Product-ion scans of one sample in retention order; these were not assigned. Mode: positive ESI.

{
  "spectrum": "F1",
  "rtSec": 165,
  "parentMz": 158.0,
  "mz_values": [53.4,61.9,89.0,97.6,98.0,107.0,107.5,116.5,116.9,117.0,122.9,125.0,126.0,129.5,134.0,134.5,134.9,138.9,143.0,143.5,147.5,152.9],
  "intensity_values": [0.24,0.23,0.28,0.25,0.31,0.23,0.29,0.25,0.23,0.22,0.32,1.00,0.32,0.25,0.43,0.25,0.30,0.22,0.40,0.31,0.31,0.20]
}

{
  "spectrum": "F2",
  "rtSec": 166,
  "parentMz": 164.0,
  "mz_values": [60.0,89.0,98.1,107.0,108.0,116.0,119.5,125.0,125.5,126.5,127.0,134.0,134.5,134.9,135.0,138.0,138.9,143.0,145.5,155.0,164.0],
  "intensity_values": [0.25,0.45,0.19,0.39,0.45,0.40,0.39,0.39,0.11,0.47,0.39,1.00,0.49,0.53,0.34,0.31,0.77,0.56,0.35,0.23,0.51]
}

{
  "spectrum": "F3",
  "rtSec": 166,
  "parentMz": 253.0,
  "mz_values": [89.3,101.4,126.3,134.3,140.5,155.4,168.9,169.9,180.9,198.9,199.9,200.9,201.9,207.2,209.3,209.9,213.9,216.9,234.9,236.0,236.9,252.9],
  "intensity_values": [0.12,0.14,0.16,0.16,0.12,0.16,0.13,0.13,0.15,0.73,0.19,0.15,0.14,0.15,0.13,0.15,0.13,0.66,1.00,0.16,0.17,0.18]
}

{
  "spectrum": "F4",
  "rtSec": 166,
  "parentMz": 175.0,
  "mz_values": [45.7,48.7,53.7,63.8,74.0,77.3,86.7,95.6,98.0,116.0,122.9,128.4,130.1,133.9,134.0,134.9,139.0,143.0,158.0,159.0,165.0,175.0],
  "intensity_values": [0.19,0.21,0.20,0.17,0.19,0.20,0.19,0.16,0.16,0.22,0.17,0.19,0.17,0.18,0.46,0.17,1.00,0.21,0.18,0.18,0.20,0.24]
}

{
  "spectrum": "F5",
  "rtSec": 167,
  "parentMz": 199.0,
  "mz_values": [116.0,116.0,116.9,121.0,122.9,124.0,124.9,130.4,132.0,139.0,139.1,141.0,153.0,157.0,157.1,159.0,159.0,169.0,171.7,175.0,177.0,194.9],
  "intensity_values": [0.20,0.23,0.19,0.22,0.41,0.23,0.20,0.20,0.20,0.66,0.22,0.37,0.20,1.00,0.24,0.23,0.25,0.40,0.25,0.32,0.28,0.22]
}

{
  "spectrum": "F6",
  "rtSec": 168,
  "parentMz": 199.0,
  "mz_values": [66.1,70.8,88.7,116.9,121.0,123.0,132.0,139.0,139.1,140.0,140.0,141.0,152.6,153.0,155.0,157.0,158.0,159.0,173.5,175.0,177.0,179.0],
  "intensity_values": [0.24,0.21,0.22,0.48,0.23,0.25,0.29,0.65,0.29,0.25,0.23,0.38,0.21,0.26,0.24,1.00,0.21,0.45,0.27,0.87,0.42,0.28]
}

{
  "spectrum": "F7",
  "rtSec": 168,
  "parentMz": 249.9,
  "mz_values": [57.2,64.2,65.1,66.5,101.0,118.9,134.9,155.0,157.0,174.0,180.9,186.9,191.9,194.9,195.9,198.9,202.9,216.9,217.0,217.4,231.0,235.0],
  "intensity_values": [0.35,0.24,0.27,0.25,0.32,0.35,0.37,0.33,0.36,0.37,0.24,0.34,0.32,0.38,0.30,0.32,0.27,0.59,0.32,0.31,0.31,1.00]
}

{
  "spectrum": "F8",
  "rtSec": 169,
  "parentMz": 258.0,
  "mz_values": [116.4,119.0,121.9,125.0,141.0,152.1,163.4,176.9,186.9,193.9,198.9,199.9,216.9,218.9,222.9,232.9,233.0,234.9,236.9,239.9,248.9,253.0],
  "intensity_values": [0.24,0.29,0.26,0.33,0.24,0.24,0.34,0.24,0.31,0.32,0.25,0.28,0.47,0.45,0.25,0.32,0.23,1.00,0.26,0.32,0.29,0.29]
}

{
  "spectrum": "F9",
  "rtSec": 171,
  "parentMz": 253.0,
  "mz_values": [51.5,54.4,56.8,58.3,81.8,104.7,150.1,167.9,176.9,180.9,194.9,195.2,198.9,200.9,208.9,216.9,218.9,218.9,230.9,234.9,236.9,253.0],
  "intensity_values": [0.16,0.15,0.15,0.18,0.17,0.14,0.22,0.14,0.20,0.15,0.15,0.14,1.00,0.37,0.15,0.70,0.14,0.17,0.15,0.87,0.22,0.39]
}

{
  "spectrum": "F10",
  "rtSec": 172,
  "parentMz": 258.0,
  "mz_values": [66.9,98.0,107.0,118.9,126.5,160.9,163.9,200.9,201.0,208.4,208.9,209.9,210.9,216.9,217.9,218.9,229.4,234.9,234.9,236.9,239.9,256.0],
  "intensity_values": [0.55,0.49,0.55,0.61,0.53,0.62,0.46,0.55,0.52,0.46,0.45,0.53,0.47,0.88,0.58,0.48,0.49,1.00,0.47,0.66,0.53,0.60]
}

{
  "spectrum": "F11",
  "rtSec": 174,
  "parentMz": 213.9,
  "mz_values": [89.0,97.7,98.0,100.0,107.0,108.0,116.0,116.9,125.0,128.4,134.0,134.9,135.0,139.0,143.0,143.5,157.0,164.0,176.9,183.9,184.9,185.0],
  "intensity_values": [0.52,0.43,0.51,0.48,1.00,0.54,0.49,0.58,0.93,0.50,0.94,0.47,0.46,0.44,0.55,0.62,0.49,0.52,0.58,0.46,0.51,0.78]
}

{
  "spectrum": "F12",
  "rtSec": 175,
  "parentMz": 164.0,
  "mz_values": [87.0,89.0,90.4,98.0,99.9,107.0,108.0,109.5,116.0,125.0,127.9,134.0,134.9,135.0,136.9,137.9,139.0,143.0,145.0,146.0,153.0,155.0],
  "intensity_values": [0.36,0.77,0.37,0.47,0.35,0.86,0.41,0.31,0.29,0.47,0.48,1.00,0.33,0.48,0.30,0.37,0.41,0.77,0.51,0.41,0.73,0.43]
}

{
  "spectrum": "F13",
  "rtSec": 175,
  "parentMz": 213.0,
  "mz_values": [68.2,88.9,98.0,107.0,108.0,116.0,117.0,125.0,125.5,127.9,134.0,135.0,143.0,143.5,146.0,149.0,164.0,165.0,179.0,191.5,196.9,212.9],
  "intensity_values": [0.41,0.40,0.47,0.45,0.40,0.78,0.42,0.78,0.36,0.41,1.00,0.41,0.72,0.42,0.38,0.38,0.44,0.51,0.52,0.41,0.39,0.44]
}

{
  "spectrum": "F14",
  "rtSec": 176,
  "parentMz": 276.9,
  "mz_values": [45.5,96.0,113.6,116.9,134.9,137.0,153.0,165.9,178.9,185.9,198.9,204.9,207.4,209.0,212.9,216.9,223.4,233.9,235.0,243.4,249.9,253.9],
  "intensity_values": [0.38,0.49,0.40,0.55,0.41,0.41,0.41,0.47,0.42,0.92,0.50,0.41,0.56,0.42,0.46,0.64,0.40,0.41,1.00,0.49,0.38,0.44]
}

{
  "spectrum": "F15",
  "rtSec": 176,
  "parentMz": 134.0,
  "mz_values": [59.6,78.7,98.0,98.0,107.0,107.1,115.9,116.0,116.9,120.9,123.0,125.0,134.0],
  "intensity_values": [0.32,0.05,0.44,0.37,0.52,0.18,0.51,0.50,0.38,0.49,0.37,0.50,1.00]
}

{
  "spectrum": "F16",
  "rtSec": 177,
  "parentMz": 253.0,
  "mz_values": [74.3,112.9,115.9,123.5,139.0,150.9,155.9,167.9,168.9,170.9,176.0,193.9,198.9,207.9,208.9,216.9,217.9,218.9,232.9,234.4,234.9,236.9],
  "intensity_values": [0.24,0.32,0.26,0.29,0.23,0.33,0.24,0.25,0.46,0.24,0.24,0.43,0.68,0.28,0.41,1.00,0.33,0.29,0.29,0.26,0.99,0.25]
}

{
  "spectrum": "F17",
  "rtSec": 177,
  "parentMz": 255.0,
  "mz_values": [49.3,71.6,80.0,87.7,118.0,129.6,132.1,149.9,158.9,184.0,190.3,191.9,195.0,198.9,200.9,208.9,216.9,217.0,218.9,234.9,252.9,253.0],
  "intensity_values": [0.19,0.17,0.23,0.18,0.20,0.20,0.18,0.17,0.19,0.17,0.23,0.22,0.17,0.50,0.20,0.17,0.30,0.24,0.21,1.00,0.20,0.27]
}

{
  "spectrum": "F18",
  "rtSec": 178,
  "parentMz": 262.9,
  "mz_values": [62.8,83.0,135.0,135.5,135.7,140.2,144.0,152.9,157.0,180.9,198.9,200.9,201.4,202.9,212.9,218.9,234.9,236.9,244.9,253.0,253.0,262.9],
  "intensity_values": [0.41,0.35,0.50,0.44,0.35,0.36,0.34,0.41,0.45,0.36,0.56,0.32,0.45,0.46,0.46,0.35,1.00,0.42,0.41,0.32,0.40,0.32]
}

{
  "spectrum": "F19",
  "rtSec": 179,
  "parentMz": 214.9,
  "mz_values": [57.7,91.0,107.8,108.0,122.0,135.0,135.0,135.5,138.9,139.0,143.5,147.9,151.0,153.0,174.4,175.0,180.0,185.9,198.0,200.9,201.4],
  "intensity_values": [0.29,0.13,0.60,0.59,0.42,0.52,0.12,0.42,0.36,0.59,0.71,0.62,0.59,0.44,0.56,0.60,0.37,1.00,0.37,0.49,0.73]
}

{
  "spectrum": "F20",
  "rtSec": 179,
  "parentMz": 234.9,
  "mz_values": [46.6,116.7,133.1,139.0,140.4,148.9,157.0,173.9,175.0,176.0,180.9,181.0,182.9,186.9,193.9,198.9,208.9,213.9,216.9,217.9,234.9,234.9],
  "intensity_values": [0.27,0.21,0.23,0.23,0.23,0.30,0.23,0.25,0.23,0.23,0.24,0.27,0.26,0.23,0.22,0.47,0.32,0.25,0.44,0.25,0.34,1.00]
}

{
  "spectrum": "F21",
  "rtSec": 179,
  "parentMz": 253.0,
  "mz_values": [50.7,134.9,144.5,157.0,162.4,168.9,174.9,180.9,182.9,183.9,195.9,198.9,199.0,199.9,203.9,204.9,216.9,217.9,218.0,234.8,235.0,250.4],
  "intensity_values": [0.24,0.23,0.18,0.25,0.23,0.25,0.30,0.38,0.23,0.21,0.23,0.95,0.29,0.21,0.18,0.18,0.94,0.41,0.23,0.20,1.00,0.26]
}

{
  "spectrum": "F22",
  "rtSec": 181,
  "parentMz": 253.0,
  "mz_values": [95.5,102.0,108.1,112.9,127.9,139.0,157.0,166.0,173.0,181.9,194.9,198.9,200.9,205.9,208.4,210.0,212.9,216.9,234.9,236.9,239.9,245.1],
  "intensity_values": [0.26,0.22,0.25,0.25,0.22,0.30,0.23,0.27,0.23,0.29,0.24,0.71,0.23,0.25,0.24,0.24,0.25,0.76,1.00,0.51,0.43,0.26]
}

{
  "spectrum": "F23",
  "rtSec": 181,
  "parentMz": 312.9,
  "mz_values": [129.4,187.9,214.9,231.9,232.9,233.9,236.9,245.9,250.4,254.9,258.9,258.9,259.9,276.9,277.9,278.9,286.9,289.4,294.9,296.9,299.9,306.8],
  "intensity_values": [0.43,0.39,0.32,0.41,0.41,0.40,0.38,0.37,0.58,0.35,0.41,0.47,0.36,0.66,0.35,0.36,0.43,0.37,1.00,0.67,0.37,0.41]
}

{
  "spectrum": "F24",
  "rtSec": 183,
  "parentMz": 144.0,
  "mz_values": [49.1,89.0,107.0,116.0,116.0,116.9,120.9,125.0,133.9,134.0,134.5,135.0,135.7],
  "intensity_values": [0.40,0.35,0.34,0.31,0.14,0.25,0.25,0.50,0.11,1.00,0.31,0.40,0.13]
}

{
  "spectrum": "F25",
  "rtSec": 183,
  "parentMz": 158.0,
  "mz_values": [72.6,76.1,89.0,89.1,98.0,98.5,102.0,107.0,116.0,116.9,122.9,125.0,125.5,127.0,134.0,134.5,134.9,135.9,143.0,144.0,152.0,156.0],
  "intensity_values": [0.21,0.24,0.31,0.21,0.24,0.27,0.25,0.56,0.49,0.23,0.23,0.30,0.23,0.23,1.00,0.33,0.31,0.22,0.25,0.30,0.29,0.36]
}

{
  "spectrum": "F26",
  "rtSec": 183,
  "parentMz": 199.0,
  "mz_values": [46.1,48.5,80.6,83.3,106.7,121.0,123.0,123.9,134.9,139.0,141.0,143.9,152.9,157.0,159.0,162.0,169.0,170.8,175.0,175.9,176.0,177.0],
  "intensity_values": [0.15,0.16,0.20,0.17,0.20,0.18,0.26,0.17,0.18,1.00,0.28,0.16,0.34,0.53,0.22,0.18,0.17,0.21,0.45,0.19,0.16,0.49]
}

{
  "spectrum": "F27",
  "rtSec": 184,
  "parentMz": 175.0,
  "mz_values": [53.3,56.2,69.3,72.0,72.5,80.8,107.0,116.0,121.0,134.0,136.9,139.0,139.4,141.0,143.2,147.0,153.0,155.0,157.0,158.0,164.0,175.0],
  "intensity_values": [0.23,0.28,0.22,0.30,0.26,0.28,0.25,0.26,0.24,0.27,0.21,0.61,0.21,0.25,0.23,0.26,0.26,0.33,1.00,0.30,0.30,0.58]
}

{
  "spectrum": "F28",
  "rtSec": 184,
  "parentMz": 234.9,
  "mz_values": [57.8,68.8,76.1,107.0,115.0,124.3,132.9,146.0,166.0,168.9,172.9,179.9,186.4,194.9,198.9,199.9,216.9,218.9,221.9,228.0,232.0,235.0],
  "intensity_values": [0.28,0.39,0.33,0.31,0.29,0.37,0.31,0.26,0.32,0.27,0.42,0.27,0.37,0.33,0.46,0.32,0.41,0.27,0.41,0.30,0.26,1.00]
}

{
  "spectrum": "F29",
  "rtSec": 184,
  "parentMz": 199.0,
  "mz_values": [71.5,75.1,89.8,94.7,107.0,118.8,120.7,120.9,123.0,132.0,134.9,139.0,140.0,141.0,149.0,157.0,159.0,175.0,175.0,175.0,177.0,194.9],
  "intensity_values": [0.24,0.24,0.27,0.20,0.29,0.26,0.21,0.66,0.22,0.23,0.24,1.00,0.30,0.41,0.21,0.66,0.25,0.35,0.21,0.23,0.30,0.23]
}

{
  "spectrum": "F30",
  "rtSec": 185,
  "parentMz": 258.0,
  "mz_values": [89.0,125.0,134.0,147.0,155.5,166.9,169.9,170.9,182.9,198.9,199.9,200.9,200.9,210.9,212.9,216.5,216.9,219.9,234.9,237.0,254.0,255.0],
  "intensity_values": [0.59,0.83,0.60,0.45,0.60,0.54,0.78,0.62,0.46,0.37,0.50,0.62,0.59,0.60,0.49,0.54,0.45,0.51,1.00,0.37,0.38,0.55]
}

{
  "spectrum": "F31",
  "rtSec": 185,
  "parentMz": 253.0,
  "mz_values": [51.8,73.8,85.3,139.0,153.7,156.4,159.0,168.9,180.9,183.0,187.3,192.9,198.9,199.9,216.9,217.9,218.9,234.9,235.0,235.9,236.9,238.9],
  "intensity_values": [0.15,0.14,0.21,0.17,0.18,0.15,0.14,0.17,0.23,0.18,0.14,0.14,0.44,0.18,0.34,0.17,0.16,1.00,0.14,0.22,0.19,0.16]
}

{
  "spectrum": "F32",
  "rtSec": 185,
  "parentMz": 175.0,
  "mz_values": [63.9,84.1,85.8,89.0,89.9,98.0,102.9,107.0,108.0,112.1,120.9,121.0,131.6,134.0,135.9,138.9,140.0,147.0,155.2,157.0,159.0,175.0],
  "intensity_values": [0.22,0.26,0.24,0.30,0.21,0.28,0.21,0.28,0.28,0.21,0.21,0.34,0.24,0.24,0.23,1.00,0.32,0.27,0.22,0.53,0.30,0.83]
}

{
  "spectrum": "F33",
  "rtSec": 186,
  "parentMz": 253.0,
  "mz_values": [78.7,84.5,127.1,131.3,135.5,160.6,161.9,166.6,168.9,172.0,173.0,197.9,198.9,199.9,200.9,200.9,211.9,216.9,217.9,234.9,239.4,253.0],
  "intensity_values": [0.23,0.23,0.21,0.18,0.23,0.23,0.18,0.17,0.25,0.20,0.19,0.22,0.90,0.20,0.19,0.21,0.22,0.45,0.25,1.00,0.23,0.30]
}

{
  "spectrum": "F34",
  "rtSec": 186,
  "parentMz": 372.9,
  "mz_values": [165.4,186.6,232.9,234.8,250.4,259.9,293.9,300.4,317.0,317.3,320.9,324.9,336.9,337.9,344.4,346.9,348.9,354.9,355.9,356.9,356.9,372.9],
  "intensity_values": [0.40,0.36,0.37,0.70,0.38,0.59,0.47,0.52,0.43,0.47,0.39,0.46,0.73,0.53,0.53,0.36,0.46,1.00,0.78,0.46,0.43,0.59]
}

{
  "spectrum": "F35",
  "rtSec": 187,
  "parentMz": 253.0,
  "mz_values": [72.0,78.3,104.8,140.9,165.0,167.9,180.9,198.9,199.9,199.9,200.9,208.9,215.2,216.9,217.0,224.0,230.9,234.9,235.9,236.9,249.0,253.0],
  "intensity_values": [0.10,0.10,0.10,0.11,0.13,0.11,0.14,1.00,0.17,0.11,0.20,0.17,0.12,0.33,0.17,0.12,0.11,0.75,0.12,0.25,0.11,0.38]
}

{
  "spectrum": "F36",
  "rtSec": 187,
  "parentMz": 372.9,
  "mz_values": [167.0,175.0,209.9,237.5,244.4,248.9,280.0,290.9,293.8,315.9,318.9,320.8,321.4,327.9,330.4,336.9,337.9,346.9,349.9,354.4,354.9,355.9],
  "intensity_values": [0.34,0.34,0.40,0.47,0.51,0.36,0.45,0.39,0.45,0.39,0.44,0.33,0.38,0.32,0.35,0.92,0.33,0.60,0.32,0.43,1.00,0.74]
}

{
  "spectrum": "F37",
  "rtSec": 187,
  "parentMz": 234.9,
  "mz_values": [72.8,85.9,113.0,116.9,121.5,131.0,134.0,147.9,173.9,174.9,180.0,180.9,187.0,188.7,198.9,199.9,203.5,212.9,213.9,217.0,232.9,235.0],
  "intensity_values": [0.21,0.24,0.29,0.19,0.24,0.21,0.25,0.25,0.25,0.27,0.23,0.22,0.19,0.21,1.00,0.18,0.20,0.21,0.23,0.23,0.21,0.59]
}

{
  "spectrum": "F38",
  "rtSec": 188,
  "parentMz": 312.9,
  "mz_values": [87.9,92.4,118.8,155.1,155.9,158.9,192.9,202.9,206.9,252.4,258.9,261.6,267.4,272.9,276.9,277.9,289.0,294.9,295.0,295.9,304.9,312.9],
  "intensity_values": [0.17,0.21,0.17,0.22,0.19,0.24,0.18,0.17,0.16,0.15,1.00,0.16,0.15,0.21,0.48,0.17,0.19,0.45,0.21,0.17,0.18,0.16]
}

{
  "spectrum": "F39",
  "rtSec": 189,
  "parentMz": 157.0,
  "mz_values": [60.7,88.9,98.0,99.0,99.6,116.0,116.9,117.0,120.0,125.0,129.0,130.0,134.0,134.5,135.0,135.5,135.5,143.0,143.3,150.6,153.0,157.0],
  "intensity_values": [0.26,0.58,0.19,0.21,0.38,0.64,0.24,0.30,0.25,0.40,0.34,0.32,1.00,0.40,0.30,0.30,0.35,0.46,0.28,0.21,0.24,0.42]
}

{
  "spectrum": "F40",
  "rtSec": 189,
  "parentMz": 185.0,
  "mz_values": [57.7,69.8,89.0,98.0,105.0,105.7,107.0,116.0,121.0,125.0,134.0,134.5,135.0,135.0,141.9,142.6,143.0,145.9,152.0,173.5,175.0,176.0],
  "intensity_values": [0.23,0.23,0.30,0.88,0.25,0.34,0.56,1.00,0.30,0.73,0.94,0.30,0.23,0.23,0.28,0.23,0.38,0.33,0.35,0.26,0.23,0.25]
}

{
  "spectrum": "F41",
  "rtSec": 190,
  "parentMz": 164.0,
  "mz_values": [53.8,73.0,89.0,90.6,104.6,107.0,109.0,114.5,115.0,116.0,125.0,126.0,128.4,134.0,138.9,140.9,143.0,143.5,143.5,143.8,144.0,152.9],
  "intensity_values": [0.44,0.55,0.55,0.57,0.28,0.57,0.42,0.50,0.31,0.43,0.51,0.45,0.49,1.00,0.31,0.34,0.25,0.46,0.30,0.23,0.64,0.35]
}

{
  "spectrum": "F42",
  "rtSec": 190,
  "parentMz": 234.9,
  "mz_values": [46.8,57.4,86.3,86.8,95.5,105.8,131.4,132.9,140.9,151.9,157.0,168.9,180.9,182.9,183.0,191.0,198.9,200.9,206.5,216.9,219.9,235.0],
  "intensity_values": [0.21,0.22,0.21,0.24,0.26,0.23,0.27,0.25,0.22,0.23,0.22,0.35,0.33,0.27,0.21,0.21,0.57,0.39,0.24,0.41,0.21,1.00]
}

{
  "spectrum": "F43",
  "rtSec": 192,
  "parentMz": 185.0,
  "mz_values": [55.5,59.1,89.0,98.0,98.7,107.0,113.6,116.0,117.0,118.9,125.0,134.0,134.5,136.0,143.0,146.0,153.0,157.0,162.9,164.0,164.5,175.0],
  "intensity_values": [0.34,0.35,0.73,0.76,0.34,0.32,0.36,0.46,0.63,0.33,1.00,0.59,0.38,0.42,0.49,0.38,0.34,0.41,0.43,0.46,0.43,0.40]
}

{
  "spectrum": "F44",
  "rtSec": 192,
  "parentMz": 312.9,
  "mz_values": [105.0,121.6,151.0,174.9,177.0,204.4,212.7,219.9,221.9,228.9,230.9,246.9,253.4,254.9,258.9,267.9,276.9,287.9,292.9,293.1,294.9,296.9],
  "intensity_values": [0.41,0.35,0.31,0.33,0.32,0.31,0.30,0.30,0.37,0.34,0.41,0.53,0.36,0.31,0.30,0.38,1.00,0.29,0.37,0.45,0.76,0.33]
}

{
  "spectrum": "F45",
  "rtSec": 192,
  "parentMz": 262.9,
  "mz_values": [72.0,95.6,106.7,127.1,139.0,165.1,166.4,178.7,180.9,181.9,191.9,191.9,193.9,198.9,201.4,203.9,208.9,210.9,221.9,227.9,236.9,251.9],
  "intensity_values": [0.26,0.29,0.31,0.34,0.27,0.31,0.31,0.26,0.29,0.24,0.29,0.29,0.31,1.00,0.27,0.40,0.35,0.27,0.37,0.37,0.29,0.33]
}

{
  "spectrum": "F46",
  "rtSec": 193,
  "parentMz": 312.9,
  "mz_values": [52.6,136.9,175.8,182.9,214.9,217.9,224.9,232.9,242.9,246.9,255.2,258.9,261.9,269.9,275.9,276.9,278.9,290.9,294.9,297.0,299.9,312.9],
  "intensity_values": [0.38,0.37,0.41,0.47,0.37,0.65,0.53,0.63,0.52,0.48,0.43,0.42,0.52,0.56,0.55,0.96,0.56,1.00,0.76,0.39,0.51,0.41]
}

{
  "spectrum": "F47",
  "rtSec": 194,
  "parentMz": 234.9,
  "mz_values": [108.3,111.0,111.4,125.0,132.9,133.0,139.0,150.9,159.0,165.9,178.9,180.9,185.0,194.9,199.1,199.9,200.9,203.9,216.9,218.9,234.8,234.9],
  "intensity_values": [0.34,0.25,0.24,0.28,0.28,0.35,0.27,0.25,0.28,0.25,0.26,0.29,0.24,0.23,0.28,0.24,0.39,0.41,0.49,0.28,0.25,1.00]
}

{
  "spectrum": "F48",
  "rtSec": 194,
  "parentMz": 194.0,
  "mz_values": [94.5,98.0,116.9,116.9,124.6,124.9,134.9,140.0,149.1,153.0,157.0,173.0,175.0,175.7,177.0],
  "intensity_values": [0.05,0.64,0.40,1.00,0.05,0.55,0.66,0.41,0.45,0.33,0.48,0.55,0.37,0.05,0.58]
}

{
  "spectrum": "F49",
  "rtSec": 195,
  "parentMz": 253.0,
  "mz_values": [49.1,96.0,104.1,108.4,139.1,139.1,161.3,168.9,176.9,179.9,185.9,189.9,191.9,198.9,201.9,203.9,212.9,216.9,218.0,235.0,247.4,253.0],
  "intensity_values": [0.35,0.25,0.28,0.24,0.24,0.23,0.26,0.25,0.25,0.26,0.36,0.26,0.26,0.78,0.26,0.30,0.23,0.83,0.23,1.00,0.35,0.54]
}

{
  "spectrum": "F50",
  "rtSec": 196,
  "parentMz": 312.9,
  "mz_values": [73.4,145.6,149.1,157.6,162.7,168.9,186.9,201.1,215.9,221.5,258.9,261.9,273.9,276.9,278.9,286.9,293.9,294.9,295.9,310.1,312.9,312.9],
  "intensity_values": [0.32,0.40,0.35,0.30,0.52,0.35,0.43,0.35,0.40,0.33,1.00,0.50,0.65,0.57,0.41,0.40,0.28,0.59,0.45,0.41,0.50,0.70]
}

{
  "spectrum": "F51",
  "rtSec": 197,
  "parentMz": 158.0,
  "mz_values": [59.8,67.6,68.3,93.5,98.0,107.0,108.0,116.0,116.9,117.1,124.6,125.0,125.5,134.0,134.5,134.9,135.9,138.5,143.0,143.5,144.0,152.9],
  "intensity_values": [0.45,0.40,0.32,0.28,0.98,0.61,0.28,0.68,1.00,0.32,0.39,0.35,0.36,0.64,0.28,0.28,0.30,0.28,0.69,0.39,0.34,0.31]
}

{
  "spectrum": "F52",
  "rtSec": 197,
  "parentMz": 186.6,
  "mz_values": [89.1,89.5,98.0,102.0,107.0,107.5,108.2,116.0,117.5,121.0,125.0,126.0,134.0,135.0,138.0,139.0,140.1,143.0,152.9,153.0,163.9,164.0],
  "intensity_values": [0.24,0.20,0.24,0.21,0.26,0.22,0.20,1.00,0.23,0.22,0.70,0.29,0.75,0.26,0.24,0.20,0.24,0.31,0.25,0.27,0.25,0.30]
}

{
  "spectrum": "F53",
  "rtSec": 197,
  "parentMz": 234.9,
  "mz_values": [84.9,105.0,121.0,139.0,157.0,158.9,162.9,168.9,169.0,175.0,177.9,180.9,191.9,196.0,198.9,199.0,200.0,200.9,207.6,208.9,226.4,234.9],
  "intensity_values": [0.31,0.28,0.28,0.30,0.28,0.43,0.34,0.40,0.28,0.31,0.33,0.40,0.32,0.34,0.28,0.31,0.35,0.36,0.38,0.32,0.44,1.00]
}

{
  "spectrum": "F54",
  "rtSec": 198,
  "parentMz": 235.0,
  "mz_values": [48.5,77.3,116.9,124.0,127.9,132.9,138.0,146.1,151.9,156.9,173.9,178.9,179.9,193.1,198.9,200.9,208.9,213.9,216.0,216.9,232.9,235.0],
  "intensity_values": [0.24,0.21,0.23,0.21,0.22,0.21,0.24,0.25,0.21,0.24,0.28,0.27,0.22,0.23,1.00,0.29,0.24,0.22,0.22,0.41,0.34,0.49]
}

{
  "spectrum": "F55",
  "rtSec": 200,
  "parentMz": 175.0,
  "mz_values": [107.0,116.5,120.9,121.0,122.9,125.0,127.0,133.1,134.0,134.9,139.0,139.0,139.9,140.6,143.0,152.9,157.0,158.0,159.0,166.0,169.0,175.0],
  "intensity_values": [0.27,0.26,0.56,0.29,0.24,0.38,0.33,0.41,0.77,0.41,1.00,0.30,0.33,0.27,0.37,0.45,0.80,0.39,0.30,0.30,0.33,0.68]
}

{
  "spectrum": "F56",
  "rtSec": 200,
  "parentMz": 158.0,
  "mz_values": [65.1,89.0,89.5,98.0,98.5,107.0,107.1,116.0,116.9,123.0,125.0,134.0,135.0,139.0,139.1,143.0,144.9,147.0,148.5,152.9],
  "intensity_values": [0.28,0.37,0.36,0.39,0.50,0.46,0.12,0.43,0.34,0.21,0.46,1.00,0.24,0.21,0.13,0.85,0.16,0.19,0.15,0.30]
}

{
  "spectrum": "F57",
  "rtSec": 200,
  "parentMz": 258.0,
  "mz_values": [79.0,99.0,126.0,143.0,149.8,154.1,164.8,177.9,181.4,183.9,196.9,198.0,198.9,199.9,214.9,217.9,218.9,234.9,237.0,237.9,249.4,252.9],
  "intensity_values": [0.39,0.37,0.41,1.00,0.39,0.45,0.34,0.39,0.46,0.42,0.42,0.36,0.45,0.43,0.42,0.32,0.44,0.36,0.40,0.41,0.37,0.46]
}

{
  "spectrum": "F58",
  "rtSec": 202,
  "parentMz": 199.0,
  "mz_values": [63.2,76.2,121.0,122.0,123.0,125.0,131.0,134.9,139.0,141.0,142.5,153.0,157.0,158.0,159.0,164.3,168.9,175.0,175.0,176.0,177.0,195.9],
  "intensity_values": [0.28,0.28,0.26,0.28,0.31,0.26,0.24,0.27,1.00,0.45,0.31,0.36,0.76,0.27,0.27,0.34,0.24,0.60,0.24,0.29,0.48,0.31]
}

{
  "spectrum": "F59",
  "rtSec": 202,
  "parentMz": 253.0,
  "mz_values": [51.2,78.3,158.9,168.1,178.4,180.3,180.4,180.9,185.9,198.9,199.9,200.9,208.9,213.9,216.9,217.9,218.9,235.0,237.0,239.9,249.0,252.9],
  "intensity_values": [0.22,0.24,0.24,0.22,0.25,0.23,0.24,0.28,0.21,1.00,0.25,0.26,0.39,0.28,0.53,0.27,0.35,0.94,0.30,0.24,0.27,0.34]
}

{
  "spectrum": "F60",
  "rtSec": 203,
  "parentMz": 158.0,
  "mz_values": [51.5,53.6,88.9,98.0,107.0,107.0,107.5,116.5,118.9,120.9,125.0,134.0,134.0,134.0,134.9,136.0,142.0,143.0],
  "intensity_values": [0.41,0.52,0.30,0.62,0.76,0.32,0.41,0.51,0.29,0.30,1.00,0.34,0.43,0.54,0.38,0.35,0.50,0.57]
}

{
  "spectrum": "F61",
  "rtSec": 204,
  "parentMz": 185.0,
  "mz_values": [88.1,98.0,107.0,115.9,116.0,116.5,118.9,125.0,126.0,127.9,133.9,134.0,136.0,137.4,139.0,143.0,152.9,155.0,155.0,164.0,173.0,175.0],
  "intensity_values": [0.30,0.36,1.00,0.35,0.33,0.31,0.39,0.54,0.36,0.28,0.34,0.83,0.30,0.28,0.40,0.97,0.32,0.33,0.33,0.30,0.55,0.35]
}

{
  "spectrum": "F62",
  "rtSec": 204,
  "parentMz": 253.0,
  "mz_values": [105.5,136.9,155.1,157.0,165.0,167.9,178.9,180.9,183.9,186.9,198.9,200.9,208.4,208.9,216.9,218.9,234.9,235.9,236.9,237.0,243.1,253.0],
  "intensity_values": [0.14,0.19,0.16,0.18,0.16,0.23,0.15,0.17,0.16,0.13,0.82,0.14,0.20,0.17,0.49,0.14,1.00,0.23,0.27,0.17,0.14,0.22]
}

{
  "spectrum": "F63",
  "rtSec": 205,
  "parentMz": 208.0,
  "mz_values": [48.8,73.3,105.0,118.2,119.1,121.0,123.9,134.9,139.0,141.0,145.0,151.0,151.4,157.0,158.5,173.0,175.0,177.0,183.1,184.9,185.0,186.9],
  "intensity_values": [0.31,0.33,0.37,0.43,0.34,0.28,0.34,0.23,1.00,0.40,0.35,0.29,0.41,0.30,0.51,0.23,0.65,0.29,0.32,0.31,0.29,0.32]
}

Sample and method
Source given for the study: Actinomyces
Mass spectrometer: maXis
Project: ICBG Stuffs Upload
Keywords: proteomics
Accession: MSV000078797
